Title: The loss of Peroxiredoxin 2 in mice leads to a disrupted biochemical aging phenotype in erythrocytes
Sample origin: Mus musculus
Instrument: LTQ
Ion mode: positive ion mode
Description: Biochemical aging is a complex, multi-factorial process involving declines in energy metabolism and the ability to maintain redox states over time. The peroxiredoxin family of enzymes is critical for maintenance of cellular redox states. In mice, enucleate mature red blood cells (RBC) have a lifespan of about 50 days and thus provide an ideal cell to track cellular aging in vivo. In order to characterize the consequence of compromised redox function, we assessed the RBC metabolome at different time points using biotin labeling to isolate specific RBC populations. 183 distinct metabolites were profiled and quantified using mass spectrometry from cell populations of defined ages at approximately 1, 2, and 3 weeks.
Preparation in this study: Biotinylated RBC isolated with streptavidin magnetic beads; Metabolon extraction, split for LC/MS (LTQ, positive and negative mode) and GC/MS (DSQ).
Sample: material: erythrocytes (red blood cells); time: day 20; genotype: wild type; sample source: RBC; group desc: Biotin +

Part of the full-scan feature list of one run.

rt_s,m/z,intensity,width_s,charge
309,904.6,1.8e4,3,-
309,804.3,1.8e4,3,1
309,785.7,1.7e4,3,-
309,802.9,1.5e4,2,-
309,827.9,1.1e4,5,-
309,637.3,1.1e4,4,-
309,579.4,8.8e3,3,-
309,628.3,8.6e3,5,-
309,618.6,7.1e3,4,-
309,319.3,5.8e4,2,-
309,276.1,5.5e4,3,-
309,363.2,4.0e4,2,-
309,364.1,3.8e4,2,-
309,271.2,3.4e4,6,-
309,621.5,3.3e4,2,1
309,320.2,3.1e4,3,-
309,307.1,2.8e4,4,-
309,334.1,2.6e4,5,-
309,786.6,2.3e4,2,-
309,193.2,2.2e4,2,-
309,290.1,2.2e4,6,-
309,538.2,2.1e4,2,-
309,785.3,1.9e4,6,-
309,638.9,1.6e4,3,-
309,678.8,1.5e4,3,-
309,602.6,1.3e4,4,-
309,530.2,1.1e4,5,-
309,808.4,9.4e3,3,-
309,497.4,9.2e3,7,-
310,700.7,6.1e4,2,1
310,292.1,5.8e4,2,-
310,243.2,5.2e4,2,-
310,668.8,4.4e4,2,-
310,275.2,4.1e4,2,-
310,537.4,3.6e4,3,-
310,676.2,3.4e4,2,-
310,718.3,3.1e4,3,-
310,289.2,3.0e4,4,-
310,351.1,2.7e4,2,-
310,333.2,2.7e4,2,-
310,381.2,2.6e4,3,-
310,464.2,2.4e4,3,1
310,479.0,2.3e4,3,-
310,536.4,1.8e4,4,-
310,529.5,1.3e4,1,-
310,532.2,1.2e4,5,-
310,481.3,1.0e4,6,-
310,797.4,1.0e4,8,-
310,790.5,9.8e3,2,-
310,651.4,9.1e3,7,-
310,720.2,8.9e3,2,-
310,589.8,8.5e3,4,-
310,259.2,4.8e4,4,-
310,318.2,2.8e4,5,-
310,352.3,2.2e4,2,-
310,486.0,2.1e4,5,-
310,480.1,1.7e4,8,-
310,592.5,1.3e4,3,-
310,160.3,1.1e4,1,-
310,596.7,1.1e4,4,-
311,403.3,3.6e4,2,-
311,562.3,3.0e4,3,-
311,766.5,1.2e4,3,-
311,398.2,5.9e4,2,-
311,793.4,4.9e4,4,-
311,477.4,4.2e4,2,-
311,816.4,1.9e4,9,-
311,613.0,1.8e4,5,-
311,708.0,1.6e4,3,-
311,526.2,2.7e4,2,-
311,754.4,2.6e4,3,-
311,837.9,2.6e4,5,-
311,517.8,1.4e4,2,-
312,344.3,5.2e4,2,-
312,690.3,4.0e4,3,-
312,744.4,3.9e4,1,-
312,490.8,1.9e4,4,-
312,675.5,1.8e4,3,-
312,757.4,1.5e4,4,-
312,850.1,1.2e4,3,-
312,635.6,1.1e4,4,-
312,578.9,6.5e3,2,-
312,836.5,5.2e4,2,-
312,341.1,4.3e4,2,-
312,466.2,4.2e4,4,-
312,340.3,3.6e4,2,-
312,349.3,3.6e4,5,-
312,461.1,3.0e4,2,-
312,641.0,3.0e4,2,-
312,589.4,2.7e4,1,-
312,735.5,2.7e4,5,1
312,684.3,2.3e4,2,-
312,787.4,1.2e4,3,-
312,765.0,5.5e4,3,-
312,813.5,5.2e4,3,1
312,776.1,4.0e4,3,-
312,645.4,3.3e4,3,-
312,103.2,3.1e4,136,-
312,381.3,2.8e4,2,-
312,774.1,1.9e4,2,-
312,576.1,1.4e4,5,-
312,509.4,1.4e4,5,-
312,715.5,1.2e4,5,-
312,105.1,1.1e4,5,-
312,655.0,1.0e4,3,-
312,538.1,7.3e3,2,-
313,369.3,3.1e4,5,-
313,275.3,2.5e4,2,-
313,277.3,2.3e4,14,-
313,502.1,1.9e4,5,-
313,496.2,1.8e4,4,-
313,606.6,1.5e4,3,-
313,719.6,1.5e4,3,-
313,840.3,1.3e4,2,-
313,276.2,5.1e4,2,-
313,197.1,5.0e4,16,-
313,281.2,4.8e4,2,-
313,473.3,2.7e4,4,-
313,800.4,2.6e4,8,1
313,564.3,1.8e4,5,-
313,620.7,1.8e4,2,-
313,176.1,1.6e4,2,-
313,721.6,1.4e4,4,-
313,734.7,1.1e4,3,-
313,565.9,8.6e3,4,-
313,634.6,7.2e3,3,-
314,235.2,4.1e4,4,-
314,503.3,3.2e4,6,1
314,798.2,2.5e4,2,-
314,822.4,2.1e4,2,-
314,250.2,1.6e4,11,-
314,131.2,1.5e4,7,-
314,153.2,1.5e4,2,-
314,600.3,1.5e4,2,-
314,610.5,1.1e4,4,-
314,793.4,4.5e4,4,-
314,211.2,2.4e4,9,-
314,296.3,1.9e4,5,-
314,237.3,1.8e4,3,-
314,716.3,1.7e4,4,-
314,266.3,1.6e4,4,-
314,514.2,1.5e4,3,-
314,643.6,1.2e4,4,-
314,485.3,1.1e4,9,-
314,259.3,5.9e4,3,-
314,363.1,5.1e4,2,-
314,165.0,4.4e4,14,-
314,601.2,3.6e4,2,-
314,481.2,2.5e4,1,-
314,483.0,2.5e4,5,-
314,214.3,2.4e4,7,-
314,786.5,2.4e4,4,-
314,683.3,2.2e4,2,-
314,500.2,1.8e4,7,-
314,710.5,1.8e4,5,-
314,543.3,1.6e4,5,-
314,188.2,1.6e4,10,-
314,536.1,1.1e4,4,-
314,115.2,8.2e3,2,-
315,258.2,5.7e4,2,-
315,298.3,3.6e4,5,-
315,265.3,3.1e4,3,-
315,787.9,2.7e4,1,-
315,312.3,2.6e4,2,-
315,781.1,2.4e4,3,-
315,263.3,2.3e4,3,-
315,191.1,1.6e4,3,-
315,707.7,1.5e4,6,-
315,686.1,1.5e4,1,-
315,655.3,1.2e4,3,-
315,652.8,1.1e4,3,-
315,213.2,5.8e4,6,-
315,867.1,5.6e4,4,1
315,830.4,4.7e4,2,-
315,838.8,4.2e4,6,1
315,310.2,4.1e4,2,-
315,334.1,3.6e4,2,-
315,590.0,2.8e4,2,-
315,617.8,2.0e4,6,-
315,741.4,2.0e4,4,-
315,737.5,1.9e4,6,-
315,664.5,1.8e4,3,-
315,870.0,1.8e4,2,-
315,595.2,1.8e4,6,-
315,492.1,1.7e4,3,-
315,604.2,1.5e4,3,-
315,607.5,1.3e4,3,-
316,482.0,6.3e4,5,-
316,788.5,2.8e4,3,-
316,805.9,2.4e4,4,-
316,617.5,2.2e4,8,-
316,192.2,1.2e4,12,-
316,898.6,8.1e3,3,-
316,836.1,6.2e4,8,-
316,272.1,5.1e4,4,-
316,546.2,3.3e4,5,-
316,808.6,2.1e4,2,-
316,509.7,1.7e4,3,-
316,519.2,1.6e4,6,-
316,730.4,1.2e4,2,-
